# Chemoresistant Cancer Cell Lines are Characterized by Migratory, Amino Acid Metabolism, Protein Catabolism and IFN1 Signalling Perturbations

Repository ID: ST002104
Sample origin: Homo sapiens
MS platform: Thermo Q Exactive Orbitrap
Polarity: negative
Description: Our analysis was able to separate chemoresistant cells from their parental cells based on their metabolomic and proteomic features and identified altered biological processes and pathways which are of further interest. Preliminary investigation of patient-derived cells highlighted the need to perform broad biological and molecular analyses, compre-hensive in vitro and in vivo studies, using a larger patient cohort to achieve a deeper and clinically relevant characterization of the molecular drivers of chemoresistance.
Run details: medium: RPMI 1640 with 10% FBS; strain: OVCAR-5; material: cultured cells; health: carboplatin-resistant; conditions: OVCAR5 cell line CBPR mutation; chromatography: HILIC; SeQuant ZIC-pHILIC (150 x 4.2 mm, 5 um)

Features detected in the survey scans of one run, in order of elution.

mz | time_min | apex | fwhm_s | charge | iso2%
234.9809 | 15.67 | 1.2e6 | 14 | - | -
362.8904 | 15.67 | 8.2e5 | 32 | - | -
311.9299 | 15.67 | 8.0e5 | 30 | - | -
208.9538 | 15.67 | 7.8e5 | 40 | - | -
216.9702 | 15.67 | 7.6e5 | 13 | - | -
724.7733 | 15.67 | 7.3e5 | 9 | - | -
1142.6167 | 15.67 | 6.5e5 | 12 | - | -
516.8508 | 15.67 | 6.5e5 | 9 | - | -
148.9829 | 15.67 | 6.2e5 | 9 | - | -
150.9986 | 15.67 | 6.1e5 | 10 | - | -
276.7128 | 15.67 | 5.6e5 | 7 | - | -
197.9994 | 15.67 | 4.8e5 | 6 | - | -
630.8321 | 15.69 | 2.0e6 | 33 | - | -
390.3781 | 15.69 | 1.5e6 | 14 | - | -
139.0010 | 15.69 | 9.0e5 | 8 | - | -
702.7907 | 15.69 | 8.9e5 | 9 | - | -
206.9395 | 15.69 | 7.6e5 | 10 | - | -
932.6918 | 15.69 | 7.6e5 | 14 | - | -
147.0296 | 15.69 | 6.8e5 | 9 | - | -
538.3338 | 15.69 | 6.5e5 | 7 | - | -
100.2176 | 15.69 | 4.3e5 | 5 | - | -
296.9060 | 15.70 | 2.2e6 | 42 | - | -
747.7885 | 15.70 | 1.9e6 | 24 | - | -
560.3152 | 15.70 | 1.5e6 | 15 | - | -
789.7804 | 15.70 | 1.3e6 | 7 | - | -
840.7871 | 15.70 | 1.1e6 | 27 | - | -
756.8056 | 15.70 | 1.0e6 | 27 | - | -
474.3606 | 15.70 | 9.7e5 | 7 | - | -
174.0881 | 15.70 | 9.6e5 | 6 | - | -
569.3333 | 15.70 | 8.9e5 | 35 | - | -
432.8699 | 15.70 | 7.6e5 | 25 | - | -
418.9028 | 15.70 | 6.8e5 | 8 | - | -
421.3785 | 15.70 | 6.6e5 | 19 | - | -
723.4547 | 15.70 | 6.4e5 | 5 | - | -
118.0226 | 15.70 | 6.2e5 | 9 | - | -
222.7645 | 15.70 | 5.9e5 | 9 | - | -
886.7241 | 15.72 | 2.1e6 | 30 | - | -
864.7288 | 15.72 | 1.4e6 | 22 | - | -
866.7146 | 15.72 | 1.3e6 | 27 | - | -
547.8261 | 15.72 | 7.8e5 | 41 | - | -
103.4122 | 15.72 | 6.4e5 | 15 | - | -
613.2972 | 15.73 | 1.9e6 | 28 | - | -
931.6910 | 15.73 | 1.5e6 | 30 | - | -
269.7454 | 15.73 | 1.3e6 | 14 | - | -
767.4136 | 15.73 | 1.2e6 | 27 | - | -
655.2888 | 15.73 | 1.0e6 | 30 | - | -
294.9376 | 15.73 | 9.5e5 | 9 | - | -
619.8405 | 15.73 | 7.8e5 | 7 | - | -
516.3510 | 15.73 | 6.7e5 | 16 | - | -
701.4738 | 15.73 | 6.5e5 | 6 | - | -
898.2083 | 15.73 | 6.2e5 | 11 | - | -
1037.6506 | 15.73 | 5.1e5 | 6 | - | -
643.7955 | 15.75 | 2.0e6 | 32 | - | -
780.7591 | 15.75 | 2.0e6 | 30 | - | -
267.7476 | 15.75 | 1.4e6 | 12 | - | -
314.9173 | 15.75 | 1.0e6 | 34 | - | -
838.0564 | 15.75 | 9.3e5 | 8 | - | -
265.7495 | 15.75 | 8.6e5 | 13 | - | -
143.9912 | 15.75 | 7.6e5 | 32 | - | -
463.8707 | 15.75 | 7.3e5 | 36 | - | -
92.0670 | 15.75 | 4.7e5 | 16 | - | -
139.9939 | 15.75 | 4.5e5 | 22 | - | -
183.9837 | 15.76 | 2.6e6 | 36 | - | -
683.8158 | 15.76 | 2.4e6 | 12 | - | -
716.7870 | 15.76 | 1.9e6 | 30 | - | -
508.8361 | 15.76 | 1.7e6 | 31 | - | -
950.6876 | 15.76 | 1.5e6 | 12 | - | -
855.7235 | 15.76 | 1.4e6 | 11 | - | -
862.7692 | 15.76 | 1.1e6 | 10 | - | -
906.7324 | 15.76 | 1.0e6 | 6 | - | -
188.9215 | 15.76 | 1.0e6 | 53 | - | -
169.8493 | 15.76 | 8.6e5 | 14 | - | -
160.8489 | 15.76 | 7.7e5 | 15 | - | -
689.4509 | 15.76 | 6.7e5 | 7 | - | -
337.8967 | 15.76 | 5.8e5 | 12 | - | -
935.7589 | 15.76 | 5.0e5 | 8 | - | -
165.9731 | 15.78 | 1.7e6 | 31 | - | -
104.0351 | 15.78 | 1.7e6 | 14 | - | -
588.8407 | 15.78 | 1.5e6 | 27 | - | -
146.9795 | 15.78 | 1.2e6 | 35 | - | -
739.2611 | 15.78 | 9.9e5 | 17 | - | -
948.7245 | 15.78 | 8.8e5 | 21 | - | -
303.7650 | 15.78 | 8.2e5 | 23 | - | -
167.8512 | 15.78 | 7.5e5 | 11 | - | -
296.9215 | 15.78 | 6.0e5 | 14 | - | -
946.7523 | 15.78 | 5.9e5 | 7 | - | -
884.7516 | 15.78 | 5.4e5 | 5 | - | -
705.7960 | 15.79 | 2.3e6 | 19 | - | -
100.0014 | 15.79 | 1.9e6 | 44 | - | -
190.9546 | 15.79 | 1.5e6 | 43 | - | -
983.6692 | 15.79 | 1.5e6 | 28 | - | -
268.9091 | 15.79 | 5.6e5 | 45 | - | -
162.9338 | 15.79 | 4.2e5 | 6 | - | -
641.8231 | 15.81 | 2.1e6 | 32 | - | -
96.9880 | 15.81 | 2.1e6 | 26 | - | -
877.7058 | 15.81 | 2.0e6 | 24 | - | -
485.8528 | 15.81 | 2.0e6 | 34 | - | -
683.4378 | 15.81 | 1.9e6 | 29 | - | -
970.6837 | 15.81 | 1.7e6 | 29 | - | -
811.7598 | 15.81 | 1.6e6 | 27 | - | -
271.9375 | 15.81 | 1.6e6 | 23 | - | -
666.2795 | 15.81 | 1.5e6 | 18 | - | -
163.9633 | 15.81 | 1.4e6 | 52 | - | -
686.2781 | 15.81 | 1.4e6 | 24 | - | -
379.8886 | 15.81 | 1.3e6 | 35 | - | -
719.2611 | 15.81 | 1.3e6 | 25 | - | -
432.3691 | 15.81 | 1.2e6 | 25 | - | -
738.1117 | 15.81 | 1.1e6 | 9 | - | -
315.4005 | 15.81 | 1.0e6 | 5 | - | -
746.7538 | 15.81 | 7.5e5 | 18 | - | -
323.9039 | 15.81 | 7.3e5 | 44 | - | -
227.2013 | 15.81 | 6.0e5 | 56 | - | -
163.9940 | 15.81 | 5.1e5 | 12 | - | -
188.0173 | 15.81 | 4.9e5 | 7 | - | -
707.7684 | 15.82 | 2.0e6 | 32 | - | -
714.8139 | 15.82 | 1.5e6 | 32 | - | -
851.7788 | 15.82 | 1.0e6 | 24 | - | -
123.9708 | 15.82 | 9.6e5 | 18 | - | -
875.7315 | 15.82 | 8.3e5 | 23 | - | -
102.9897 | 15.82 | 7.5e5 | 45 | - | -
972.6781 | 15.82 | 7.4e5 | 15 | - | -
168.9728 | 15.82 | 7.0e5 | 46 | - | -
176.0714 | 15.82 | 5.6e5 | 12 | - | -
505.3613 | 15.82 | 5.3e5 | 5 | - | -
303.9086 | 15.84 | 2.0e6 | 30 | - | -
822.7508 | 15.84 | 1.8e6 | 16 | - | -
769.7697 | 15.84 | 1.7e6 | 24 | - | -
313.9173 | 15.84 | 1.5e6 | 37 | - | -
548.8255 | 15.84 | 1.3e6 | 27 | - | -
992.6865 | 15.84 | 1.3e6 | 17 | - | -
820.7770 | 15.84 | 1.1e6 | 18 | - | -
904.7600 | 15.84 | 1.1e6 | 16 | - | -
357.9072 | 15.84 | 9.7e5 | 15 | - | -
400.8129 | 15.84 | 9.7e5 | 29 | - | -
1003.6692 | 15.84 | 7.9e5 | 9 | - | -
723.4561 | 15.84 | 7.7e5 | 8 | - | -
290.9320 | 15.84 | 5.2e5 | 17 | - | -
202.1528 | 15.84 | 4.5e5 | 10 | - | -
451.8767 | 15.85 | 2.3e6 | 25 | - | -
493.8679 | 15.85 | 1.9e6 | 27 | - | -
145.9784 | 15.85 | 1.5e6 | 43 | - | -
580.3155 | 15.85 | 1.4e6 | 26 | - | -
686.7792 | 15.85 | 1.1e6 | 20 | - | -
909.7090 | 15.85 | 9.1e5 | 23 | - | -
569.8346 | 15.85 | 9.0e5 | 22 | - | -
913.7782 | 15.85 | 8.6e5 | 6 | - | -
134.9729 | 15.85 | 8.2e5 | 47 | - | -
703.8234 | 15.85 | 8.2e5 | 18 | - | -
898.7083 | 15.85 | 7.2e5 | 8 | - | -
91.6356 | 15.85 | 6.4e5 | 31 | - | -
158.8510 | 15.85 | 5.4e5 | 13 | - | -
100.9960 | 15.85 | 3.6e5 | 5 | - | -
167.9605 | 15.87 | 1.2e6 | 54 | - | -
337.3959 | 15.87 | 1.0e6 | 15 | - | -
842.7597 | 15.87 | 9.1e5 | 29 | - | -
959.7129 | 15.87 | 8.2e5 | 10 | - | -
156.9548 | 15.87 | 5.8e5 | 35 | - | -
409.8858 | 15.88 | 2.3e6 | 15 | - | -
672.8241 | 15.88 | 1.7e6 | 10 | - | -
725.8051 | 15.88 | 1.6e6 | 28 | - | -
535.8591 | 15.88 | 1.3e6 | 15 | - | -
928.7148 | 15.88 | 8.0e5 | 17 | - | -
418.9033 | 15.88 | 7.6e5 | 25 | - | -
988.7417 | 15.88 | 7.4e5 | 8 | - | -
619.8417 | 15.88 | 7.2e5 | 9 | - | -
955.7706 | 15.88 | 7.1e5 | 8 | - | -
124.9716 | 15.88 | 5.1e5 | 48 | - | -
349.3895 | 15.88 | 4.3e5 | 6 | - | -
442.8614 | 15.90 | 2.4e6 | 34 | - | -
789.4023 | 15.90 | 1.4e6 | 27 | - | -
798.7960 | 15.90 | 1.1e6 | 32 | - | -
882.7788 | 15.90 | 1.1e6 | 21 | - | -
560.8163 | 15.90 | 1.0e6 | 25 | - | -
695.3075 | 15.90 | 6.8e5 | 20 | - | -
161.9758 | 15.90 | 5.9e5 | 16 | - | -
878.2087 | 15.90 | 5.1e5 | 12 | - | -
228.9075 | 15.91 | 1.3e6 | 16 | - | -
527.3396 | 15.91 | 1.1e6 | 21 | - | -
853.7515 | 15.91 | 9.7e5 | 29 | - | -
112.0402 | 15.91 | 9.5e5 | 26 | - | -
739.7626 | 15.91 | 6.7e5 | 11 | - | -
800.7695 | 15.93 | 1.5e6 | 24 | - | -
190.0176 | 15.93 | 1.2e6 | 22 | - | -
813.7327 | 15.93 | 1.0e6 | 17 | - | -
114.9361 | 15.93 | 1.0e6 | 25 | - | -
895.7417 | 15.93 | 6.8e5 | 16 | - | -
826.7283 | 15.94 | 1.4e6 | 37 | - | -
241.9211 | 15.94 | 5.7e5 | 15 | - | -
128.9803 | 15.94 | 3.9e5 | 19 | - | -
652.8121 | 15.96 | 2.3e6 | 7 | - | -
897.7048 | 15.96 | 2.1e6 | 30 | - | -
758.7756 | 15.96 | 1.7e6 | 19 | - | -
754.0812 | 15.96 | 1.2e6 | 26 | - | -
864.7260 | 15.96 | 1.0e6 | 17 | - | -
825.2252 | 15.96 | 9.1e5 | 22 | - | -
932.6889 | 15.96 | 8.0e5 | 21 | - | -
274.9258 | 15.96 | 7.8e5 | 34 | - | -
116.9343 | 15.96 | 5.9e5 | 22 | - | -
538.3333 | 15.96 | 5.7e5 | 14 | - | -
315.4007 | 15.96 | 5.1e5 | 14 | - | -
270.9284 | 15.96 | 4.8e5 | 16 | - | -
92.0674 | 15.96 | 4.5e5 | 26 | - | -
809.7879 | 15.97 | 1.1e6 | 24 | - | -
207.9530 | 15.97 | 1.1e6 | 45 | - | -
164.9640 | 15.97 | 1.1e6 | 39 | - | -
186.9719 | 15.97 | 9.8e5 | 25 | - | -
917.7247 | 15.97 | 8.9e5 | 18 | - | -
485.3515 | 15.97 | 8.5e5 | 23 | - | -
390.8789 | 15.97 | 8.5e5 | 26 | - | -
402.3720 | 15.97 | 5.4e5 | 8 | - | -
772.7435 | 15.97 | 4.2e5 | 5 | - | -
732.0920 | 15.99 | 1.5e6 | 13 | - | -
622.3166 | 15.99 | 8.5e5 | 11 | - | -
558.3423 | 15.99 | 8.3e5 | 9 | - | -
380.8897 | 15.99 | 6.9e5 | 10 | - | -
633.7961 | 15.99 | 6.0e5 | 8 | - | -
939.7039 | 15.99 | 5.7e5 | 12 | - | -
719.0941 | 15.99 | 5.4e5 | 7 | - | -
884.7494 | 15.99 | 5.0e5 | 11 | - | -
1116.6361 | 16.00 | 1.1e6 | 28 | - | -
666.7800 | 16.00 | 9.1e5 | 33 | - | -
860.0464 | 16.00 | 7.7e5 | 15 | - | -
168.9614 | 16.00 | 7.5e5 | 29 | - | -
1003.6661 | 16.00 | 5.8e5 | 5 | - | -
711.4301 | 16.00 | 5.7e5 | 9 | - | -
100.9727 | 16.00 | 5.3e5 | 8 | - | -
294.8585 | 16.00 | 5.2e5 | 5 | - | -
290.9316 | 16.00 | 4.5e5 | 27 | - | -
100.2176 | 16.00 | 3.9e5 | 8 | - | -
524.8676 | 16.02 | 2.6e6 | 37 | - | -
228.9694 | 16.02 | 9.6e5 | 5 | - | -
474.3603 | 16.02 | 9.6e5 | 14 | - | -
904.7585 | 16.02 | 9.3e5 | 7 | - | -
228.8869 | 16.02 | 8.3e5 | 5 | - | -
188.9674 | 16.02 | 7.5e5 | 5 | - | -
873.7586 | 16.02 | 7.3e5 | 13 | - | -
482.8767 | 16.02 | 6.7e5 | 22 | - | -
162.9836 | 16.02 | 6.5e5 | 7 | - | -
704.1043 | 16.02 | 5.2e5 | 12 | - | -
913.7787 | 16.02 | 4.0e5 | 7 | - | -
140.9835 | 16.03 | 5.5e5 | 10 | - | -
577.8492 | 16.03 | 5.2e5 | 8 | - | -
748.2872 | 16.03 | 4.4e5 | 8 | - | -
96.9879 | 16.05 | 1.9e6 | 14 | - | -
727.7780 | 16.05 | 1.2e6 | 32 | - | -
188.9160 | 16.05 | 4.8e5 | 13 | - | -
730.7828 | 16.06 | 1.1e6 | 20 | - | -
611.3242 | 16.06 | 7.5e5 | 15 | - | -
682.1225 | 16.06 | 6.1e5 | 6 | - | -
185.9710 | 16.08 | 1.5e6 | 53 | - | -
273.9249 | 16.08 | 1.1e6 | 11 | - | -
710.1177 | 16.08 | 6.2e5 | 8 | - | -
580.8147 | 16.08 | 5.1e5 | 6 | - | -
619.8410 | 16.09 | 4.9e5 | 5 | - | -
212.7998 | 16.11 | 4.7e5 | 9 | - | -
124.0014 | 16.12 | 1.7e6 | 59 | - | -
154.0617 | 16.12 | 4.0e5 | 9 | - | -
544.8282 | 16.14 | 1.4e6 | 10 | - | -
617.8197 | 16.14 | 8.4e5 | 15 | - | -
333.0587 | 16.14 | 8.3e5 | 10 | - | -
162.9738 | 16.14 | 6.1e5 | 9 | - | -
513.8285 | 16.15 | 2.2e6 | 14 | - | -
694.7553 | 16.15 | 1.1e6 | 10 | - | -
575.8306 | 16.15 | 6.8e5 | 16 | - | -
659.7619 | 16.15 | 5.8e5 | 12 | - | -
268.9391 | 16.15 | 4.2e5 | 17 | - | -
988.6459 | 16.17 | 2.3e6 | 14 | - | -
286.8894 | 16.17 | 1.6e6 | 15 | - | -
502.8376 | 16.17 | 1.4e6 | 15 | - | -
661.7746 | 16.17 | 1.4e6 | 10 | - | -
683.7658 | 16.17 | 8.5e5 | 12 | - | -
628.8102 | 16.17 | 7.4e5 | 15 | - | -
800.7177 | 16.17 | 5.0e5 | 5 | - | -
358.9075 | 16.17 | 3.5e5 | 10 | - | -
90.0275 | 16.17 | 2.8e5 | 12 | - | -
588.7923 | 16.18 | 1.9e6 | 13 | - | -
630.7831 | 16.18 | 1.6e6 | 14 | - | -
491.8460 | 16.18 | 1.2e6 | 18 | - | -
747.7342 | 16.18 | 9.5e5 | 10 | - | -
725.7542 | 16.18 | 8.4e5 | 5 | - | -
586.8198 | 16.18 | 8.2e5 | 12 | - | -
419.3571 | 16.18 | 7.4e5 | 13 | - | -
425.8529 | 16.18 | 7.4e5 | 11 | - | -
670.8033 | 16.18 | 6.7e5 | 18 | - | -
776.7171 | 16.18 | 6.5e5 | 7 | - | -
264.8934 | 16.18 | 5.2e5 | 15 | - | -
163.9938 | 16.18 | 4.9e5 | 16 | - | -
224.9039 | 16.18 | 4.6e5 | 5 | - | -
392.8797 | 16.20 | 2.4e6 | 17 | - | -
860.6990 | 16.20 | 2.0e6 | 15 | - | -
577.8019 | 16.20 | 1.9e6 | 14 | - | -
319.8755 | 16.20 | 1.8e6 | 8 | - | -
394.8528 | 16.20 | 1.6e6 | 10 | - | -
198.9363 | 16.20 | 1.5e6 | 18 | - | -
714.7573 | 16.20 | 1.0e6 | 7 | - | -
597.8087 | 16.20 | 9.5e5 | 16 | - | -
639.8011 | 16.20 | 9.2e5 | 9 | - | -
600.7662 | 16.20 | 8.5e5 | 13 | - | -
556.8046 | 16.20 | 7.6e5 | 8 | - | -
480.8550 | 16.20 | 7.0e5 | 18 | - | -
238.9287 | 16.20 | 6.7e5 | 18 | - | -
1024.6235 | 16.20 | 6.5e5 | 7 | - | -
494.8026 | 16.20 | 6.1e5 | 9 | - | -
584.7927 | 16.20 | 6.0e5 | 10 | - | -
820.7203 | 16.20 | 5.6e5 | 7 | - | -
659.8116 | 16.20 | 4.6e5 | 7 | - | -
136.9618 | 16.21 | 2.3e6 | 22 | - | -
472.8188 | 16.21 | 2.1e6 | 11 | - | -
202.9336 | 16.21 | 2.0e6 | 20 | - | -
366.8556 | 16.21 | 1.6e6 | 12 | - | -
343.8772 | 16.21 | 1.1e6 | 15 | - | -
377.3661 | 16.21 | 9.9e5 | 14 | - | -
533.8382 | 16.21 | 9.2e5 | 11 | - | -
531.8159 | 16.21 | 8.9e5 | 7 | - | -
498.8452 | 16.21 | 8.9e5 | 15 | - | -
604.7813 | 16.21 | 8.6e5 | 13 | - | -
228.9074 | 16.21 | 8.5e5 | 15 | - | -
672.7715 | 16.21 | 7.3e5 | 11 | - | -
736.7448 | 16.21 | 7.2e5 | 6 | - | -
626.7894 | 16.21 | 7.1e5 | 11 | - | -
619.7928 | 16.21 | 7.0e5 | 7 | - | -
392.8544 | 16.21 | 6.8e5 | 14 | - | -
388.8383 | 16.21 | 6.4e5 | 10 | - | -
340.8768 | 16.21 | 5.6e5 | 12 | - | -
681.7928 | 16.21 | 4.8e5 | 15 | - | -
241.9213 | 16.21 | 4.2e5 | 10 | - | -
122.9516 | 16.21 | 3.3e5 | 7 | - | -
407.8644 | 16.23 | 2.4e6 | 15 | - | -
555.8125 | 16.23 | 2.0e6 | 11 | - | -
641.7744 | 16.23 | 1.9e6 | 14 | - | -
260.8919 | 16.23 | 1.8e6 | 13 | - | -
405.8433 | 16.23 | 1.6e6 | 11 | - | -
290.8968 | 16.23 | 1.5e6 | 16 | - | -
489.8258 | 16.23 | 1.5e6 | 10 | - | -
500.8168 | 16.23 | 1.3e6 | 8 | - | -
385.8688 | 16.23 | 1.3e6 | 15 | - | -
341.8708 | 16.23 | 1.2e6 | 10 | - | -
438.8663 | 16.23 | 9.2e5 | 13 | - | -
767.7390 | 16.23 | 8.6e5 | 15 | - | -
467.8426 | 16.23 | 7.5e5 | 9 | - | -
692.7836 | 16.23 | 7.4e5 | 9 | - | -
166.9642 | 16.23 | 6.3e5 | 11 | - | -
562.8168 | 16.23 | 5.9e5 | 11 | - | -
344.8752 | 16.23 | 5.6e5 | 13 | - | -
615.8003 | 16.23 | 4.9e5 | 10 | - | -
381.8628 | 16.23 | 4.7e5 | 6 | - | -
286.9161 | 16.23 | 4.5e5 | 6 | - | -
226.9203 | 16.23 | 4.3e5 | 6 | - | -
509.8351 | 16.23 | 4.1e5 | 9 | - | -
322.8666 | 16.23 | 4.0e5 | 6 | - | -
267.7473 | 16.23 | 3.2e5 | 7 | - | -
414.8620 | 16.24 | 2.2e6 | 15 | - | -
406.8483 | 16.24 | 1.8e6 | 13 | - | -
300.8845 | 16.24 | 1.7e6 | 13 | - | -
460.8470 | 16.24 | 1.7e6 | 10 | - | -
447.8345 | 16.24 | 1.5e6 | 10 | - | -
220.9179 | 16.24 | 1.5e6 | 16 | - | -
312.8930 | 16.24 | 1.5e6 | 17 | - | -
608.7943 | 16.24 | 1.1e6 | 9 | - | -
966.6639 | 16.24 | 1.0e6 | 15 | - | -
238.9101 | 16.24 | 9.3e5 | 12 | - | -
216.9281 | 16.24 | 8.5e5 | 13 | - | -
478.8348 | 16.24 | 8.3e5 | 14 | - | -
220.9001 | 16.24 | 5.9e5 | 21 | - | -
397.3625 | 16.24 | 5.5e5 | 11 | - | -
931.6923 | 16.24 | 5.1e5 | 17 | - | -
606.7814 | 16.24 | 4.2e5 | 14 | - | -
383.8619 | 16.26 | 9.9e5 | 9 | - | -
437.8469 | 16.26 | 6.8e5 | 15 | - | -
377.8664 | 16.26 | 6.5e5 | 20 | - | -
408.3663 | 16.26 | 4.9e5 | 9 | - | -
362.8906 | 16.26 | 4.6e5 | 17 | - | -
727.7779 | 16.26 | 4.3e5 | 9 | - | -
758.7733 | 16.26 | 3.8e5 | 14 | - | -
522.8464 | 16.27 | 7.4e5 | 12 | - | -
419.8574 | 16.27 | 6.5e5 | 11 | - | -
705.7951 | 16.27 | 6.0e5 | 12 | - | -
101.0242 | 16.29 | 5.9e5 | 12 | - | -
160.8489 | 16.29 | 5.1e5 | 23 | - | -
512.8119 | 16.29 | 5.0e5 | 9 | - | -
312.9519 | 16.29 | 3.6e5 | 6 | - | -
218.8279 | 16.29 | 3.6e5 | 38 | - | -
564.8337 | 16.30 | 5.8e5 | 10 | - | -
514.3311 | 16.30 | 5.2e5 | 11 | - | -
591.8173 | 16.30 | 3.5e5 | 9 | - | -
96.9879 | 16.32 | 1.8e6 | 21 | - | -
844.7240 | 16.32 | 4.7e5 | 9 | - | -
100.2177 | 16.32 | 3.5e5 | 10 | - | -
166.9958 | 16.33 | 7.6e5 | 15 | - | -
206.9881 | 16.33 | 6.7e5 | 13 | - | -
780.7575 | 16.33 | 6.5e5 | 5 | - | -
337.3958 | 16.33 | 3.7e5 | 8 | - | -
212.9991 | 16.33 | 3.4e5 | 8 | - | -
100.9739 | 16.35 | 4.2e5 | 21 | - | -
112.9854 | 16.35 | 3.1e5 | 88 | - | -
272.9601 | 16.36 | 5.1e5 | 9 | - | -
303.7648 | 16.38 | 8.0e5 | 70 | - | -
188.9526 | 16.38 | 4.1e5 | 9 | - | -
791.7425 | 16.40 | 4.3e5 | 14 | - | -
301.7668 | 16.41 | 4.6e5 | 73 | - | -
